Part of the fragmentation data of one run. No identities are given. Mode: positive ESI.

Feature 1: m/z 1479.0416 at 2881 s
MZ: 375.6957 383.8240 497.2597 704.5975 706.5840 774.8604 775.7440 782.5990 865.5973 888.6455 898.9619 961.7136 1024.7872 1030.7302 1049.6520 1124.8032 1137.0260 1154.4503 1191.6577 1195.8491 1266.9852 1290.4626 1391.8037 1421.1278 1447.1250 1451.7246 1464.3146 1473.4861
INTENSITY: 29 26 27 100 53 23 47 34 29 58 28 25 39 22 24 29 31 61 25 31 58 21 23 26 88 22 32 25

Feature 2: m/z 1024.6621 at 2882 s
MZ: 256.1700 388.2401 449.5246 502.8126 520.4360 521.4023 537.5970 538.4686 682.5737 699.6200 700.6619 802.5826 805.3673 844.6748 862.6865 880.3453 881.1652 903.0256 903.7242 922.5507 934.7448 963.7188 965.0602 965.9617 966.8837 988.6976 1006.6168 1007.5078
INTENSITY: 2 2 2 2 28 3 4 7 11 2 3 2 3 9 12 2 2 2 2 3 2 2 2 5 2 2 100 4

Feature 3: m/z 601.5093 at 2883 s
MZ: 91.0533 93.0688 95.0844 97.0640 97.1001 105.0687 107.0844 109.0999 111.1154 119.0841 121.0996 123.1153 133.0994 135.1151 137.1307 147.1150 149.1302 161.1300 163.1456 175.1457 177.1611 239.2337 263.2345 265.2491 313.2696 339.2861 367.2802 601.5112
INTENSITY: 8 25 77 8 22 10 25 54 10 11 45 27 12 33 13 8 14 12 8 7 7 10 7 15 53 15 7 100

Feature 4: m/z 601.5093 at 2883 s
MZ: 135.1563 145.1236 163.0270 173.1836 175.1771 201.1230 221.1372 239.2060 243.2492 245.2377 247.1433 249.2178 263.2393 265.1866 271.3149 273.2666 289.2464 301.2936 311.2756 313.2605 319.2837 321.2918 337.2972 339.2509 345.3055 367.3399 527.6171 583.4570
INTENSITY: 2 2 2 2 2 3 2 3 2 6 3 2 8 9 6 2 3 2 5 100 5 4 9 46 10 2 5 3

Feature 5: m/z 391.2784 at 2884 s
MZ: 109.0763 136.0817 139.1648 148.9372 167.0410 189.1448 190.9932 211.1574 218.7572 225.2305 249.1017 251.1077 259.8195 261.1251 275.0289 279.1211 292.8525 311.1249 313.3034 341.9445 373.3365 374.4056
INTENSITY: 2 2 3 91 18 3 1 1 2 1 4 4 2 17 1 100 2 3 1 2 13 6

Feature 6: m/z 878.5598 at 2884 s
MZ: 226.9884 250.8995 332.1871 400.3477 465.5093 509.3361 554.6257 566.5881 606.7744 655.4558 666.7125 693.7095 719.5380 725.7030 730.1858 749.7019 774.8668 791.5299 819.0714 820.4320 821.6917 842.5920 846.9519 850.7863 853.0658 859.5463 860.5979 861.7721
INTENSITY: 24 24 23 26 25 24 29 24 47 24 32 25 32 31 29 37 34 80 100 54 27 42 21 20 23 59 55 40

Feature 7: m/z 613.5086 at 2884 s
MZ: 91.0533 93.0688 95.0844 97.0999 105.0686 107.0844 109.0999 117.0684 119.0841 121.0997 123.1154 131.0840 133.0996 135.1147 137.1308 145.0988 147.1150 157.0994 161.1292 171.1150 175.1455 203.1769 269.2206 284.8590 327.2852 358.0599 381.2946 613.5101
INTENSITY: 30 19 62 12 25 11 30 10 35 17 18 15 22 7 8 5 16 8 6 6 6 19 6 5 100 6 9 24

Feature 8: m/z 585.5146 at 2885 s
MZ: 91.0531 93.0688 95.0843 99.1153 105.0689 107.0841 109.0998 111.1152 119.0842 121.0995 123.1149 131.0838 133.0994 135.0785 147.1142 161.1294 171.1139 199.1664 203.1761 237.0761 238.0767 239.0726 240.0736 269.2238 287.2332 311.2908 312.0966 313.0914
INTENSITY: 14 13 16 5 10 10 11 5 13 11 5 7 10 7 7 5 5 6 8 100 86 68 30 9 8 7 6 5

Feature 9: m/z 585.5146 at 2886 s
MZ: 131.0865 157.1189 171.0521 175.1577 185.1161 187.1263 201.1251 203.1411 213.1541 225.1733 237.0937 238.0116 239.0285 240.0591 241.1865 263.3191 269.2008 271.2211 281.2547 287.2448 299.3483 343.3279 345.2322 353.2580 535.2650 536.1453 567.5078 585.5092
INTENSITY: 6 6 10 6 7 7 9 30 5 6 8 12 8 5 6 7 100 14 22 18 11 8 6 14 12 98 12 31

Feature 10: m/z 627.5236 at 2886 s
MZ: 91.0532 93.0688 95.0845 97.1001 105.0687 107.0843 109.0999 111.1157 119.0844 121.0997 123.1153 131.0838 133.1000 135.1151 145.0994 147.1153 149.1306 151.1458 159.1142 161.1302 163.1462 173.1305 175.1459 177.1617 247.2393 265.2494 289.2482 627.5264
INTENSITY: 15 42 63 20 13 37 40 12 10 54 13 8 10 39 6 6 20 5 6 6 35 6 7 6 9 26 10 100

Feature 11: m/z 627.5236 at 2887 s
MZ: 130.9958 135.0498 145.0247 147.1038 159.0831 161.1007 163.0766 175.0834 187.1408 189.1512 201.1536 203.1946 225.1078 247.2914 261.2414 265.1937 271.2525 289.2590 321.2757 327.2774 339.3237 340.3310 341.2851 345.2520 347.3717 535.5439 553.6390 571.5853
INTENSITY: 8 6 9 5 7 6 9 11 6 5 6 6 6 11 6 54 23 21 18 10 26 5 8 100 6 10 15 9

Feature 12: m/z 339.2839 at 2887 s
MZ: 93.0688 95.0844 97.0637 97.1000 99.0799 107.0842 109.0999 111.0791 111.1154 121.0996 123.1152 125.0944 125.1307 135.1150 137.1308 139.1098 149.1305 151.1461 153.1253 163.1461 165.1614 167.1402 177.1617 191.1772 195.1720 247.2385 265.2491 339.2849
INTENSITY: 4 16 2 11 1 5 11 2 5 13 4 2 1 12 2 2 7 1 2 3 2 1 1 1 1 4 6 100

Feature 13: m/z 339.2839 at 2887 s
MZ: 107.0986 109.1460 111.1414 121.0714 123.0583 125.0351 135.1228 137.1409 139.1412 143.1338 149.0363 151.1197 153.1963 163.1910 167.0540 177.1990 179.1858 181.1577 187.1480 191.2154 195.2111 205.2501 223.2724 247.2261 265.2106 283.2943 303.2856 321.3140
INTENSITY: 4 11 7 15 6 4 19 4 5 2 12 7 3 11 5 7 2 5 3 3 2 2 2 56 100 2 2 13

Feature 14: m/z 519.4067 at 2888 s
MZ: 135.0632 138.9078 160.8521 184.9668 284.0429 323.3723 345.3339 354.1276 360.2828 401.4493 412.2857 413.3127 414.0255 415.4933 422.0821 429.2330 430.3427 431.8938 445.1590 449.3976 459.1506 477.4651 484.2216 491.2677 501.4777 504.6887 506.0816 510.8904
INTENSITY: 5 3 4 5 10 3 6 3 5 4 5 23 5 9 3 3 5 4 10 6 5 5 11 7 100 11 5 9

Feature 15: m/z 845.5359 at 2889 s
MZ: 120.9645 125.0989 126.0430 164.0010 184.0706 190.1214 222.0106 252.2683 261.0302 264.2658 265.2679 266.2705 282.2778 383.8554 489.0619 494.2880 610.6468 628.2776 631.4545 647.4910 776.3126
INTENSITY: 17 5 7 6 100 6 53 8 5 46 41 13 13 6 6 7 6 10 7 12 6

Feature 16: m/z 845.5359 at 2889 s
MZ: 222.0835 264.2161 266.1708 295.1712 444.5107 462.2516 483.1594 502.4828 503.5205 504.5718 505.6099 506.5734 520.6252 521.6603 522.6439 559.5060 585.6865 586.4735 604.4151 647.6111 661.6161 672.6638 683.7532 684.7013 745.5216 786.8199 787.7228 828.7853
INTENSITY: 74 93 18 16 16 27 16 97 67 46 45 52 58 68 72 20 53 52 22 95 46 20 17 24 30 28 29 100

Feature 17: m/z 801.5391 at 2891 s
MZ: 161.9919 184.0605 184.9984 203.1365 214.9242 221.2514 289.6908 295.7609 300.2928 341.9519 393.7753 398.9467 437.4442 460.3210 461.5301 478.5237 562.0946 565.8661 605.7500 629.5184 637.1741 660.4803 687.3820 714.2766 739.5177 742.2692 784.0358 784.8179
INTENSITY: 16 100 37 13 22 11 16 14 11 13 13 12 12 26 13 20 13 12 12 32 48 11 15 27 25 26 49 12

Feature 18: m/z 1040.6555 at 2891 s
MZ: 200.0187 238.0318 383.9329 391.0607 400.4782 434.4233 467.0146 525.9859 546.8811 585.4142 614.6781 619.8947 634.0981 815.2906 845.6198 855.4642 857.8549 877.4862 929.7936 976.7914 981.6929 995.5150 997.7308 1003.7875 1021.8955 1022.7474 1023.7825 1033.5232
INTENSITY: 11 15 22 30 14 10 12 13 17 12 13 9 19 19 11 14 15 11 24 33 13 22 25 16 27 100 14 10

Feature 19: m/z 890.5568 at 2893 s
MZ: 271.1866 287.0131 318.8994 338.9310 352.9531 432.4451 462.6884 519.4194 562.4922 614.4529 617.8068 634.3325 638.3243 648.6085 662.3708 672.2409 685.5626 714.5629 718.2437 721.5581 774.8956 792.5680 806.4822 831.4302 836.3525 864.4904 873.0004 883.7139
INTENSITY: 17 100 21 33 21 21 17 23 22 18 19 17 23 33 28 51 29 24 23 18 18 17 28 65 18 17 44 39

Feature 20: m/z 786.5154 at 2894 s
MZ: 183.9947 185.1774 201.2522 234.1769 259.9375 368.0732 381.2844 450.7936 468.3441 504.4532 509.4094 522.4281 546.3590 568.4174 582.7936 596.3094 601.5431 603.5165 626.2961 645.5839 688.6366 701.6880 727.5850 729.4335 750.7844 768.6155 769.5299 776.3281
INTENSITY: 100 2 2 1 1 2 1 2 1 4 1 3 2 4 2 2 66 2 2 9 5 3 2 2 3 29 5 2

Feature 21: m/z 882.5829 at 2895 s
MZ: 183.8971 258.0531 343.2362 438.0833 445.2264 472.3000 517.1786 543.2801 544.2279 556.5983 567.3812 601.5070 625.4456 672.9347 703.8240 714.6698 722.9260 737.5636 745.7406 764.7577 768.6229 781.6083 823.6239 824.4155 839.5317 846.9392 865.7590 876.3086
INTENSITY: 39 54 21 34 21 21 32 23 19 27 32 20 100 14 13 19 17 15 30 14 14 36 32 38 24 19 19 14

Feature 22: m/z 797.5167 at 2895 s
MZ: 95.0842 120.9647 184.0708 185.0742 195.0003 222.0110 265.2490 339.2850 361.2667 441.2327 459.2425
INTENSITY: 1 33 16 2 4 2 2 100 14 3 72

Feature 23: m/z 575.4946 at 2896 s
MZ: 91.0531 93.0686 95.0844 97.1000 105.0688 107.0843 109.0998 111.0793 111.1154 119.0836 121.0996 123.1154 125.0957 133.0997 135.1150 137.1310 147.1144 149.1306 151.1460 163.1466 413.8208 418.0807 442.5104 452.7545
INTENSITY: 7 24 100 27 8 20 45 6 10 5 37 24 3 7 33 10 4 14 5 4 3 3 3 3

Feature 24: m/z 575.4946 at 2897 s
MZ: 123.1243 135.0791 149.0796 161.1889 163.1789 189.0759 213.0473 219.2485 235.2615 237.2448 239.2078 240.9233 245.2240 263.2249 265.2171 273.3353 293.2075 313.3333 319.2682 337.1505 339.3153 341.3339 501.6089 515.6553 519.6180 532.7647 557.5395 558.4122
INTENSITY: 17 23 6 9 14 9 8 14 6 42 38 6 24 100 71 6 13 50 33 6 58 6 35 18 12 11 14 7

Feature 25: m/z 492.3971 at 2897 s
MZ: 114.9831 127.0881 177.9318 199.2371 228.2416 236.2377 254.2325 256.2540 259.8470 288.1887 322.0617 330.0130 371.2155 391.4489 395.8206 402.1111 403.7061 432.9361 437.3170 450.5378 452.2208 462.3935 464.2993 467.2690 473.5773 474.5785 481.0535
INTENSITY: 6 12 9 10 29 76 14 35 44 19 4 25 10 9 19 27 19 8 13 22 13 25 27 5 21 100 25

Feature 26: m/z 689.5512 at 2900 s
MZ: 151.0948 184.1244 195.9455 208.7721 221.2239 273.0634 276.8828 302.7555 315.1101 321.2578 349.4250 361.2870 367.3701 382.0409 425.2402 459.8040 489.1899 509.4426 530.7009 546.3234 564.2701 587.7222 590.7686 626.0713 632.2214 633.9214 653.6824 665.2589
INTENSITY: 22 73 27 18 37 18 24 23 12 100 44 34 55 15 49 25 15 37 40 16 38 16 24 23 15 13 50 22

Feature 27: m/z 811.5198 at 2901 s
MZ: 184.0316 185.1987 238.2646 264.9465 396.8088 398.4783 445.2510 477.5617 551.0836 557.3159 558.3750 594.7682 625.8719 626.6487 628.3766 634.2196 640.5509 648.1340 713.7056 717.1406 723.2191 733.2308 735.3810 750.7936 752.3925 755.0511 779.2882 793.9374
INTENSITY: 30 17 25 17 16 21 18 17 17 38 17 14 21 36 17 22 14 20 24 58 29 21 43 46 14 67 68 100

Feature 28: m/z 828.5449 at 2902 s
MZ: 184.0916 397.2731 449.5013 476.4197 506.4390 510.9631 565.2261 568.5458 574.1632 590.4141 593.4590 607.4469 608.4778 610.3655 643.5909 648.6310 656.4246 674.3784 687.0245 689.4137 748.6046 767.4072 768.5045 769.8060 770.6208 800.4668 810.6328 811.5651
INTENSITY: 100 3 3 4 4 3 5 3 3 4 3 8 8 5 6 4 4 3 4 4 6 4 8 4 8 4 56 27

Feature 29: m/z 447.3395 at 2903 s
MZ: 85.0939 99.0999 141.0392 148.9074 166.9163 289.0777 307.1534
INTENSITY: 9 8 41 7 1 100 16

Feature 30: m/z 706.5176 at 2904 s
MZ: 184.0403 185.0303 185.9952 482.4353
INTENSITY: 100 30 12 7

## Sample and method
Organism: Homo sapiens
Instrument: LTQ Orbitrap Velos
Treatment: mock infection
Time: 24 h
Strain: Calu-3
Extract: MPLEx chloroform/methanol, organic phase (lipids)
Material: cultured lung cells, lipid extract
Method: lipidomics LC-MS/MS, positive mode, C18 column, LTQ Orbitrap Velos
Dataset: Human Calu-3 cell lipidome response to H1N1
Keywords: omics, lipidomics, H7N9
MassIVE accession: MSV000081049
